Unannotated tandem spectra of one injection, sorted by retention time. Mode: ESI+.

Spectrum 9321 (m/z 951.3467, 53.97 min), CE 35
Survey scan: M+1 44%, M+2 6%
271.0640   24,
301.1606   4,
361.2314   2,
433.1068   5,
519.1946   100,
520.0905   6,
521.1027   3,
522.1476   2,
549.2951   1,
561.1592   2,
627.5060   2,
667.3268   2,
685.2622   4,
729.0187   1,
750.7225   1,
908.4077   3,
915.3416   6,
916.5181   2,
919.5149   2,
921.4627   2,
933.2208   90,
934.3945   9

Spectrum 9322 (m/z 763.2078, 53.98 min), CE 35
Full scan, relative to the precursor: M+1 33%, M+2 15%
271.1595   34,
313.3408   2,
367.2695   1,
433.1489   6,
434.3393   2,
459.2239   2,
460.2549   3,
461.3343   1,
474.9593   3,
479.3104   1,
493.1354   1,
497.3287   4,
515.1385   8,
519.1682   100,
561.1707   2,
574.4811   1,
600.1688   1,
677.2285   1,
718.4986   2,
730.6284   1,
744.4175   3,
745.3192   7

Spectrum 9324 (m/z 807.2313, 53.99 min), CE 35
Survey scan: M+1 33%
253.2256   1,
271.0618   91,
313.1152   2,
433.1933   9,
475.2653   3,
501.2752   2,
519.1483   100,
541.2203   1,
559.2241   6,
721.3109   2,
789.2982   2

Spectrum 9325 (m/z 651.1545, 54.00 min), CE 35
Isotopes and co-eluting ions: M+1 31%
271.0784   100,
313.1195   1,
403.3321   2,
433.1837   5,
475.1851   3,
501.1816   1,
519.2548   58,
565.1591   6,
606.2962   1,
607.4120   1,
632.3633   3,
633.2672   2

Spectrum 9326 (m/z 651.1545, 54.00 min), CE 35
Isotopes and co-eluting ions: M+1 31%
271.0708   100,
272.0756   13,
403.2696   2,
433.1176   4,
475.1896   3,
501.1655   1,
519.1417   64,
520.1537   13,
565.1108   6,
566.1157   1,
633.1312   1

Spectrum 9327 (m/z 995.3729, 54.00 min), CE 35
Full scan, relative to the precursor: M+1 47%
313.1200   2,
349.1501   2,
433.1259   6,
459.1915   1,
475.1438   1,
519.1678   100,
520.0892   1,
561.4220   1,
671.2646   1,
693.6351   1,
729.2386   5,
747.4608   10,
909.3123   2,
922.8099   1,
959.3328   2,
976.5919   3,
977.3628   4

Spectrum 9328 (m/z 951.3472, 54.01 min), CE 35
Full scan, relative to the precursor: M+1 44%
271.1759   24,
272.1027   1,
301.0129   2,
313.1811   2,
361.1334   2,
379.2061   2,
397.2072   2,
433.0483   4,
519.1599   92,
520.2623   6,
543.4435   1,
645.2404   1,
649.2822   2,
685.2911   6,
790.5926   1,
820.6031   1,
914.7629   2,
915.4137   1,
922.2965   2,
926.6052   1,
933.2380   100,
934.2658   10

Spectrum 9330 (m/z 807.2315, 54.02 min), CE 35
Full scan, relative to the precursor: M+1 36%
271.0856   88,
313.1918   2,
433.1607   11,
475.1423   3,
501.2702   2,
519.1548   100,
541.3188   1,
559.3504   6,
721.2354   2,
789.2872   2

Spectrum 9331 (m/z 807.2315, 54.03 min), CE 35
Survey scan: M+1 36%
271.1093   75,
272.1142   3,
313.2431   2,
433.1628   8,
475.1697   4,
483.2629   1,
501.2277   3,
519.1541   100,
520.1789   8,
541.2939   1,
559.2514   6,
560.2112   1,
721.1807   2,
789.2203   2

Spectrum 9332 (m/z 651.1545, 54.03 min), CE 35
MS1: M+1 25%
271.0742   100,
272.0313   15,
313.1700   1,
403.1560   3,
433.1753   4,
434.2203   1,
475.1221   3,
501.2903   1,
519.1404   61,
520.1240   14,
565.1245   7,
566.2100   2,
607.0954   1,
633.2851   2

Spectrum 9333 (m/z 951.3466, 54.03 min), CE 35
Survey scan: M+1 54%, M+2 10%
271.1106   22,
312.8302   1,
433.0340   5,
475.1691   5,
519.1026   100,
520.1581   3,
549.3456   3,
561.2634   2,
590.7798   2,
645.4731   2,
663.4316   2,
685.4022   6,
703.2419   2,
760.5923   2,
776.3427   1,
861.3001   2,
904.7426   3,
912.2261   2,
915.3121   2,
919.6100   2,
933.2502   92,
934.3715   9

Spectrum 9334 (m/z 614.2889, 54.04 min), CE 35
307.1121   20,
311.1597   18,
385.8416   15,
421.2893   24,
423.2360   18,
440.7663   13,
449.3030   24,
467.3461   51,
477.3247   20,
479.4356   40,
480.5541   33,
485.3130   27,
539.2678   19,
547.7956   24,
557.5597   15,
559.8148   17,
569.4150   65,
570.4846   27,
595.3303   100,
596.2567   86,
596.8576   14,
606.6221   22

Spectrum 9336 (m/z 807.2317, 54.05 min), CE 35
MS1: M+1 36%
253.1498   2,
271.0720   93,
313.1145   2,
379.2522   1,
433.1217   10,
475.3085   4,
501.2525   3,
519.1811   100,
541.2495   1,
559.3364   7,
561.1632   1,
721.2108   3,
789.1956   3

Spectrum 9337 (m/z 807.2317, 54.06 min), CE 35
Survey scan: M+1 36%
271.0880   76,
272.1053   4,
313.1956   2,
433.1232   9,
475.1436   3,
483.2402   1,
501.2275   3,
519.1437   100,
520.1959   7,
541.3013   1,
559.2120   6,
560.3730   1,
721.1852   2,
789.2595   2

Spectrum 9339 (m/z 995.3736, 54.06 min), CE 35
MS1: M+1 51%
313.2801   1,
349.2532   2,
433.1428   6,
475.2226   2,
519.1741   100,
520.2358   12,
729.3241   3,
730.4018   2,
747.4596   7,
748.5378   2,
977.3917   5,
978.3271   1

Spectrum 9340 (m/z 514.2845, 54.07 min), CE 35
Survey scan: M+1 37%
203.0620   98,
257.1275   9,
271.0735   11,
352.4036   17,
361.2402   10,
364.4114   15,
367.3221   21,
371.0603   10,
423.8771   21,
428.2700   12,
450.7209   8,
470.5255   11,
477.9825   20,
482.0368   10,
483.5597   11,
485.5714   11,
491.8038   7,
496.1923   100,
497.0086   45,
498.8691   15,
503.5593   15,
504.7393   32

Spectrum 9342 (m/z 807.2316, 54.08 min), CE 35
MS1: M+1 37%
271.1064   76,
272.2088   6,
313.1909   2,
433.1035   8,
434.0827   1,
475.2127   3,
501.2233   3,
519.1702   100,
520.1779   12,
541.2443   1,
559.2623   8,
560.2595   2,
721.1427   2,
789.1993   2

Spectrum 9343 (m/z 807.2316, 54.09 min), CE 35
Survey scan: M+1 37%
271.0381   76,
272.0606   54,
273.1057   7,
313.3177   2,
433.1015   7,
434.1010   8,
435.2450   2,
475.4520   3,
476.3080   3,
501.2798   1,
519.1688   55,
520.1686   100,
521.2149   23,
541.6244   1,
542.3178   2,
559.4536   4,
560.3847   9,
561.4113   2,
721.9838   3,
722.8851   2,
790.2927   5,
791.2401   2

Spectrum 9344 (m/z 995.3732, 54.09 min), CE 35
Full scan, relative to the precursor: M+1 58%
313.0564   1,
349.2506   3,
433.2664   5,
475.3166   2,
501.1807   2,
519.2123   100,
520.2357   16,
561.0149   2,
729.3959   1,
730.5158   2,
747.4297   7,
748.4162   2,
933.5454   1,
959.2810   2,
977.5115   3,
978.4802   1

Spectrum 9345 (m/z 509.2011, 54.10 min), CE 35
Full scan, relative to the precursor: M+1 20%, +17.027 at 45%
164.8678   10,
226.8041   9,
243.2709   17,
261.1939   22,
271.0643   13,
283.1052   17,
289.1551   26,
361.3995   12,
385.0959   14,
412.3074   11,
422.9542   24,
426.8409   12,
446.3365   9,
447.2136   9,
463.2693   32,
465.2728   40,
473.2717   14,
490.4183   26,
491.3971   100,
494.1830   12,
496.6956   10,
500.1648   13

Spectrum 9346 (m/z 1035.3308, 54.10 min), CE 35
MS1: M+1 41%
313.1480   4,
519.2915   21,
547.2677   5,
561.2266   3,
563.2769   3,
691.1669   5,
727.3289   5,
771.1660   4,
813.1835   7,
815.4531   3,
854.3004   3,
872.5898   8,
939.1484   15,
957.2448   21,
975.2400   100,
983.5808   5,
990.7146   6,
991.5881   5,
998.4949   5,
1016.1609   9,
1016.8579   15,
1027.0555   4

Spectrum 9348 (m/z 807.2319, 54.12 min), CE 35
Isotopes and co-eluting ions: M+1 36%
271.0920   84,
272.0806   56,
273.1630   7,
313.0758   2,
314.0983   1,
433.1345   5,
434.2805   7,
475.1602   2,
476.2629   2,
502.3040   2,
519.1906   60,
520.1854   100,
521.1794   19,
542.3365   2,
559.2177   5,
560.2438   10,
561.2034   3,
722.1823   2,
723.0692   1,
765.3602   1,
790.2686   6,
791.3093   3

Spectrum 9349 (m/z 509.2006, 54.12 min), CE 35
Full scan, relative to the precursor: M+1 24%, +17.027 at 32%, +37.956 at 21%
177.0648   12,
261.0929   13,
271.1697   12,
289.1706   10,
308.3139   9,
328.8969   11,
369.1960   16,
373.2838   10,
379.0626   10,
417.2879   11,
435.3923   12,
441.5041   17,
444.8636   22,
453.5148   13,
463.0604   10,
465.4122   50,
472.5670   9,
473.3596   8,
490.3104   23,
491.3068   100,
494.2274   9,
500.4182   24

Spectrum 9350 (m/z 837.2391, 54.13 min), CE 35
258.0357   5,
271.1594   12,
286.1154   12,
301.1134   100,
302.3019   2,
367.2837   2,
397.3217   2,
463.1531   11,
505.2076   5,
519.1675   10,
531.2864   3,
549.1760   100,
550.1608   2,
589.1993   8,
605.0262   2,
657.7346   2,
674.3585   3,
751.1391   3,
773.1203   2,
793.2195   3,
805.2249   4,
818.9254   6

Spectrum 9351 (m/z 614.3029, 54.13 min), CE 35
241.0241   15,
347.2354   9,
385.3356   11,
402.3079   9,
413.4065   8,
441.4883   12,
452.2877   14,
462.5145   10,
467.3995   8,
469.4682   9,
470.3629   9,
479.1941   9,
527.2702   14,
542.3940   9,
551.3521   11,
559.4442   9,
569.4568   54,
570.3373   21,
577.8637   10,
595.2923   100,
596.3878   47,
597.3249   8

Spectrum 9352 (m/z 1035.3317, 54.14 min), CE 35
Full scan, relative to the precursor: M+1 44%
519.1364   20,
691.2425   5,
707.2651   2,
709.3297   3,
727.3872   3,
769.3735   2,
787.1288   2,
818.6859   2,
854.5897   2,
872.4342   4,
887.1732   2,
921.3353   2,
939.2300   10,
957.3000   14,
974.4427   5,
975.2472   100,
990.4279   3,
991.2906   4,
998.5566   4,
1016.3798   16,
1017.5503   3,
1019.0959   2

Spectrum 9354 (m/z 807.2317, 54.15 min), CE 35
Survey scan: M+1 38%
253.1623   2,
271.1129   100,
272.1119   52,
273.1744   8,
368.2344   2,
433.1615   5,
434.2631   6,
475.0726   2,
476.2495   4,
501.1437   1,
502.1957   3,
519.1779   56,
520.1661   96,
521.2062   27,
541.2713   2,
542.3119   2,
559.2857   6,
560.3345   12,
561.2792   4,
722.3165   2,
790.2475   4,
791.3171   5

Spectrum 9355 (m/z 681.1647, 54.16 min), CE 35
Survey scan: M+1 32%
258.1544   2,
286.1327   10,
301.1152   100,
433.1647   2,
463.1317   5,
505.1199   2,
549.1686   52,
595.1291   6,
636.1443   1,
648.2522   1,
662.2680   6,
663.3157   2

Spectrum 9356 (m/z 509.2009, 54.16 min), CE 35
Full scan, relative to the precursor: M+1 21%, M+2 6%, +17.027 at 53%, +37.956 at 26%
221.0213   6,
243.0442   5,
264.2836   7,
302.3597   7,
339.8581   6,
343.3105   7,
353.9694   5,
368.7330   6,
444.3414   9,
446.2639   8,
447.3580   11,
449.3002   6,
461.9293   14,
463.3271   9,
464.4168   6,
465.2618   31,
467.1435   15,
473.1381   13,
475.2441   5,
490.3755   19,
491.4012   100,
499.8223   9

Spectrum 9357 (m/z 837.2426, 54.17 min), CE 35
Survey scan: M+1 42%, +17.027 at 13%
258.2762   5,
271.1569   6,
286.0869   10,
301.1848   99,
302.2675   2,
343.3050   2,
409.3809   1,
463.1656   11,
505.1983   8,
519.2158   6,
531.1773   1,
549.1816   100,
550.2515   6,
571.2988   3,
588.3647   1,
589.2985   6,
673.3412   1,
751.2465   3,
804.3804   3,
805.4474   3,
818.3569   2,
819.4486   6

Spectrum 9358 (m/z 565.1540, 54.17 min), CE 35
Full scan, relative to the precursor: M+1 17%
271.1512   100,
313.1520   1,
317.1950   2,
347.2032   1,
389.2226   1,
401.1569   2,
403.2618   4,
433.1039   47,
479.2040   19,
491.1635   2,
519.1912   1,
521.1752   11,
546.2000   2,
547.2404   8

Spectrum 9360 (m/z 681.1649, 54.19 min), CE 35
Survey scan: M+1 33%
258.1457   3,
286.0786   7,
301.0827   100,
433.3347   4,
463.2024   5,
505.1063   5,
531.0836   2,
549.2386   47,
595.2286   6,
637.0530   2,
662.3296   4,
663.3392   2

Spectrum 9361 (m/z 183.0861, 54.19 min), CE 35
69.0180   3,
86.9366   1,
98.9866   3,
111.1089   3,
123.1539   2,
129.0178   11,
141.9483   17,
146.9877   58,
155.0760   1,
164.9590   100

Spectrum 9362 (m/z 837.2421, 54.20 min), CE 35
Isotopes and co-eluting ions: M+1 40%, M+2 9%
258.1379   6,
271.1244   4,
286.1733   10,
301.1724   100,
302.2381   2,
343.1234   2,
367.2071   1,
463.1793   13,
505.3091   4,
519.2667   5,
531.2646   2,
549.1479   78,
550.1830   3,
571.4351   1,
589.1859   6,
751.3751   1,
792.9725   1,
805.1244   2,
818.1693   2,
819.2539   5

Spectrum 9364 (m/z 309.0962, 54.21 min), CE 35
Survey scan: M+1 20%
97.0257   2,
109.0307   3,
118.9423   1,
137.0903   10,
147.0460   100,
165.1031   27,
178.9807   2,
217.1134   2,
245.1606   2,
263.1052   2,
273.2617   4,
281.1782   1,
291.0332   37,
299.6891   1

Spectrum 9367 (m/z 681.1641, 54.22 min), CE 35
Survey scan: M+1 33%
258.1695   3,
286.0641   7,
301.1115   100,
433.3112   2,
463.1348   5,
505.1420   2,
549.1991   50,
595.2293   6,
637.3392   2,
648.3951   1,
662.3295   6,
663.3155   3

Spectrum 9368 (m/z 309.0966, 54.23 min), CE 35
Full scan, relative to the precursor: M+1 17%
97.0198   2,
108.9714   4,
127.0173   1,
137.0988   9,
146.9619   100,
165.0828   28,
179.0308   2,
189.1580   1,
217.1160   1,
233.1764   1,
245.2432   1,
249.0505   1,
263.0280   1,
273.1876   3,
281.2380   1,
291.0619   31

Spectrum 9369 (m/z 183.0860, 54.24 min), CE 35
68.9599   4,
87.0093   1,
98.9912   2,
110.9042   4,
128.9443   11,
141.9074   16,
146.9607   62,
155.0685   1,
164.9785   100

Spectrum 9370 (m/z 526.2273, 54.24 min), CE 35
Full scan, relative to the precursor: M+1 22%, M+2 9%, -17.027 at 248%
165.0472   10,
183.0898   2,
271.0751   3,
290.8238   8,
309.1372   100,
327.0182   2,
343.3455   2,
345.1437   12,
361.0599   3,
362.1119   16,
380.0624   39,
450.6750   2,
481.3622   9,
482.3251   7,
491.0893   10,
494.1285   4,
495.0549   3,
498.4247   2,
500.8508   2,
507.2710   4,
508.1979   19,
508.8708   29

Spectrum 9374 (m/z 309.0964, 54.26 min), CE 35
96.9089   1,
109.0364   3,
119.0764   2,
127.0092   1,
137.0254   8,
146.9702   100,
165.0818   24,
179.0619   2,
189.1785   1,
217.1230   1,
263.1551   2,
273.1895   2,
291.0314   30

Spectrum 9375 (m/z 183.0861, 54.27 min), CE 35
69.0318   4,
86.9812   1,
99.0463   3,
111.0031   4,
123.0258   1,
128.9803   10,
141.8338   16,
146.9626   57,
154.9824   1,
164.9721   100

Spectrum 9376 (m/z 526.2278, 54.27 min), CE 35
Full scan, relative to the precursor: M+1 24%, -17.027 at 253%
165.0109   12,
182.9660   3,
271.1804   4,
289.1436   3,
290.8380   8,
309.2435   100,
327.0888   2,
343.9179   13,
344.8315   41,
362.0859   18,
375.2248   2,
380.1624   45,
481.2780   8,
482.2287   9,
483.4483   2,
485.2518   2,
491.2970   10,
494.3443   3,
495.4315   2,
507.9025   25,
508.7249   42,
516.8945   3

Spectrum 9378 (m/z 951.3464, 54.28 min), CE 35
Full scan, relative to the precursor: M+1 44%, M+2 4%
271.0399   15,
379.1789   7,
433.0771   9,
519.2866   100,
549.1199   5,
559.3430   3,
685.1956   4,
770.4773   8,
788.5532   3,
790.1558   4,
803.2289   4,
815.2780   4,
817.4772   5,
827.1417   4,
828.6348   5,
863.6306   9,
885.5957   3,
913.5351   3,
915.4862   6,
932.5886   20,
933.3117   73,
934.4778   7

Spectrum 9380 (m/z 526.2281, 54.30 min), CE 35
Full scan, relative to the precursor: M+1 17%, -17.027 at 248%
165.0853   9,
182.9402   2,
271.0913   4,
291.1176   4,
309.0582   100,
327.0604   2,
343.7003   6,
344.7943   35,
361.3149   2,
362.0048   11,
380.1150   29,
402.1949   2,
452.9600   1,
481.4297   7,
482.3777   3,
491.0839   6,
494.2864   2,
507.3447   4,
508.2455   18,
508.8666   12,
509.5283   2,
516.9107   2

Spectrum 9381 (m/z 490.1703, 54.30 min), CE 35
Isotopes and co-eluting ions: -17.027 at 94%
161.0439   8,
308.9526   96,
312.0624   9,
317.1451   27,
341.0891   10,
353.1505   21,
361.2627   42,
378.7605   43,
400.1041   10,
411.0287   8,
416.4674   8,
423.0542   13,
435.4156   10,
442.7041   8,
443.7888   14,
444.4671   9,
453.1925   13,
460.1828   30,
462.7675   14,
471.3507   50,
472.3570   100,
480.5313   11

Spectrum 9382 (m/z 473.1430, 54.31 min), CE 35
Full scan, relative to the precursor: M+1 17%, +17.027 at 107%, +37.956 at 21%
147.0181   7,
207.1465   10,
225.1815   8,
271.2602   7,
285.0025   5,
291.0748   6,
347.2217   6,
383.4729   6,
386.9716   7,
391.1859   8,
397.0963   6,
407.1093   6,
413.1781   6,
427.0774   12,
437.1678   22,
444.1099   12,
445.3124   7,
454.1568   27,
455.1837   100,
456.4337   13,
463.4237   9,
464.1002   9

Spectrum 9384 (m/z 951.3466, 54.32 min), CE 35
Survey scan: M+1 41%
271.2009   23,
301.2619   4,
361.2973   6,
475.2847   5,
478.3721   6,
519.2484   75,
520.0756   11,
641.7154   5,
667.5225   11,
681.0181   4,
685.6367   7,
702.4273   5,
731.3732   4,
770.5292   9,
788.7059   6,
865.4788   9,
869.8989   7,
879.3881   8,
901.3339   4,
914.7346   10,
932.4822   50,
933.4124   100

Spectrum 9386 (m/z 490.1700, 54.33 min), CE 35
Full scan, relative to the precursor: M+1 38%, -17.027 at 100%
146.9744   9,
217.0669   8,
308.3604   17,
309.1236   100,
313.1785   8,
317.0955   20,
327.0835   8,
340.9478   15,
353.3311   19,
358.0939   13,
361.3098   41,
378.8344   21,
400.2622   9,
431.4441   8,
454.7014   7,
457.2789   7,
458.3287   11,
460.2718   19,
462.5124   8,
471.5556   61,
472.3100   84,
473.2152   14

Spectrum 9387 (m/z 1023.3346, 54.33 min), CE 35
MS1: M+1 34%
379.1264   4,
433.1122   3,
475.2419   3,
519.1935   100,
520.3314   20,
521.3734   4,
561.1043   6,
693.1036   6,
711.3718   5,
713.4670   3,
729.3989   9,
767.5511   3,
860.4982   3,
940.2308   4,
941.3997   20,
946.6011   4,
958.3210   5,
959.3103   11,
976.2494   13,
977.3157   61,
994.9824   3,
1004.6840   19

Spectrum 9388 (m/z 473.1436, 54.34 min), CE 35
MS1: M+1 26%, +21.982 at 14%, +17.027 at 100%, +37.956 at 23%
146.9392   7,
209.1268   4,
225.1577   5,
271.1208   8,
279.1927   6,
293.3333   6,
311.1984   6,
347.1841   7,
351.1472   5,
391.9630   6,
398.9560   5,
411.2732   5,
427.0022   9,
429.2687   13,
437.2639   10,
443.2137   7,
444.3513   5,
445.5058   12,
454.5139   37,
455.3533   100,
456.4964   8,
463.6617   14

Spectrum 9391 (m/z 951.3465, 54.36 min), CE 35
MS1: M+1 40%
271.0799   27,
299.1075   5,
397.2830   5,
479.3289   4,
519.2158   100,
520.3403   10,
550.3760   4,
561.4270   5,
591.2670   5,
624.4500   4,
639.3558   4,
642.5701   4,
661.7074   7,
667.3103   4,
676.5840   4,
685.5005   9,
788.5346   12,
859.7798   7,
914.3393   7,
915.3511   15,
932.7382   85,
933.4987   89

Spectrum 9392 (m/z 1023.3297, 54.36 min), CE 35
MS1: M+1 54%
313.2787   4,
379.2903   3,
432.9488   6,
519.1650   100,
520.2414   21,
550.3248   3,
561.2063   4,
627.1931   3,
693.1951   3,
729.3466   8,
753.2263   2,
775.3489   2,
814.2659   3,
923.5219   2,
941.3286   14,
958.2024   4,
959.3123   15,
976.4033   25,
977.2415   41,
1004.4009   5,
1005.3745   5,
1006.5541   3

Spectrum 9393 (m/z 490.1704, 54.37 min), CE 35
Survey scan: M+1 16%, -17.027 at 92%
147.0843   13,
309.0191   100,
313.3485   5,
317.0000   23,
318.2102   11,
337.1126   8,
340.2329   8,
341.2542   13,
353.1682   5,
361.2217   20,
378.7627   9,
401.3961   5,
423.2581   11,
445.3997   5,
453.2489   8,
457.1809   6,
459.2225   5,
460.1372   12,
462.5011   5,
471.3041   41,
472.4550   99,
480.9151   9

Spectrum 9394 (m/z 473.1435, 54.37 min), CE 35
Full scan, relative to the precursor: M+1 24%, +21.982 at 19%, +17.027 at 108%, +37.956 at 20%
147.0282   8,
225.1107   15,
233.1715   5,
259.9420   5,
271.2083   6,
291.1416   7,
311.0921   6,
339.2554   6,
347.3025   4,
371.3456   7,
413.4592   6,
415.1297   5,
418.8960   7,
423.3469   7,
427.3268   12,
428.4112   10,
429.2489   5,
436.2980   7,
437.1429   11,
454.3220   28,
455.1845   100,
456.1350   10

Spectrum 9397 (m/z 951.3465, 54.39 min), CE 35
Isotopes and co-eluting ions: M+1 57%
271.1415   16,
301.2447   1,
361.4241   2,
379.7687   2,
397.1778   2,
415.4166   3,
433.0378   3,
519.1717   71,
520.2374   1,
627.4104   1,
685.1922   6,
703.5531   2,
709.5204   1,
789.2214   2,
915.1407   2,
933.2841   100,
934.2471   4

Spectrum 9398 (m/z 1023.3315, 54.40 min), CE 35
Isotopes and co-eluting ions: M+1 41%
313.2440   2,
433.2144   8,
434.2070   3,
519.1924   100,
520.2909   17,
521.2908   2,
543.1409   2,
561.0214   4,
693.3046   3,
710.8435   4,
711.5349   5,
729.2917   8,
844.5359   2,
923.1477   2,
940.3086   10,
941.2690   8,
958.5447   10,
959.5278   13,
976.2261   19,
977.3337   60,
1004.4829   3,
1005.4978   4

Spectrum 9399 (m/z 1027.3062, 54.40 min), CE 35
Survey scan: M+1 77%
301.1970   11,
519.3015   38,
520.2136   26,
521.3566   12,
522.1208   35,
549.1395   49,
550.1985   35,
599.3547   16,
761.2114   17,
777.5323   9,
846.6364   25,
847.3198   100,
851.4308   24,
959.0012   13,
961.8243   20,
962.7063   18,
979.1455   10,
980.1628   67,
990.4326   14,
995.4519   10,
1008.5967   14,
1009.4393   17

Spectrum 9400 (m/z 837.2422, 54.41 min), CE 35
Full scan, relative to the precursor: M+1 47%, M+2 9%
258.0674   5,
286.1489   11,
287.1461   2,
301.0805   92,
302.1894   14,
343.1594   1,
379.1155   1,
463.1325   9,
464.2458   2,
505.1136   3,
506.1092   1,
531.2346   3,
549.1489   100,
550.2031   21,
571.2900   2,
589.2108   8,
590.3682   3,
751.1313   3,
819.3990   5,
820.3695   1

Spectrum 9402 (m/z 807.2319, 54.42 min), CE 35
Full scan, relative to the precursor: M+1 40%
271.0877   100,
313.2233   2,
349.1588   1,
367.1721   1,
433.2356   3,
501.1777   2,
519.1619   84,
520.2532   2,
541.1982   4,
559.3143   17,
788.7917   1,
789.5080   1

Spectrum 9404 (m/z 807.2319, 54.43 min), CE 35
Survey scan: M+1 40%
271.0742   100,
272.0292   19,
313.1662   3,
367.2363   2,
433.1895   4,
501.1822   2,
519.1329   93,
520.1004   29,
541.2476   4,
542.2421   2,
559.2899   17,
560.2607   8,
601.4273   1,
721.1196   2,
722.1573   2,
789.3003   3,
790.4653   2

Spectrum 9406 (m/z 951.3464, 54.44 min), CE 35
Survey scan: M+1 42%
271.1469   20,
272.3301   2,
313.0825   1,
349.2395   2,
361.2433   1,
379.1649   2,
397.0330   1,
415.2083   3,
432.9719   5,
519.1470   100,
520.2263   3,
649.5355   2,
685.0849   2,
685.6926   3,
703.3892   2,
915.3715   3,
920.2577   1,
933.2512   97,
934.4288   5

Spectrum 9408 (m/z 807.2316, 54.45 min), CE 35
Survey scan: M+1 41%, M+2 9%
271.0854   100,
313.1937   3,
367.2317   1,
433.1245   5,
475.2680   1,
501.1558   2,
519.1199   80,
520.1270   1,
541.3232   2,
559.3108   16,
674.2072   1,
721.2706   2,
788.1397   1,
789.3367   3

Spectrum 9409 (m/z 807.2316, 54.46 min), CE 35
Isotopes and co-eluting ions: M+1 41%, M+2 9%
271.0673   100,
272.1460   11,
313.0474   2,
349.1198   1,
367.2899   2,
433.1832   4,
434.1474   1,
475.2450   2,
519.0912   89,
520.1517   17,
541.2520   2,
542.2537   1,
559.2162   18,
560.3017   4,
721.0377   1,
789.2629   4,
790.3626   2

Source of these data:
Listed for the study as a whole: Petroselinum crispum, blank sample
MS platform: LTQ-FT (Thermo Fisher Scientific)
This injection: organism: Petroselinum crispum; treatment: cultivation shelf grown; cultivar: Paramount
Project: LC-MS analysis of parsley
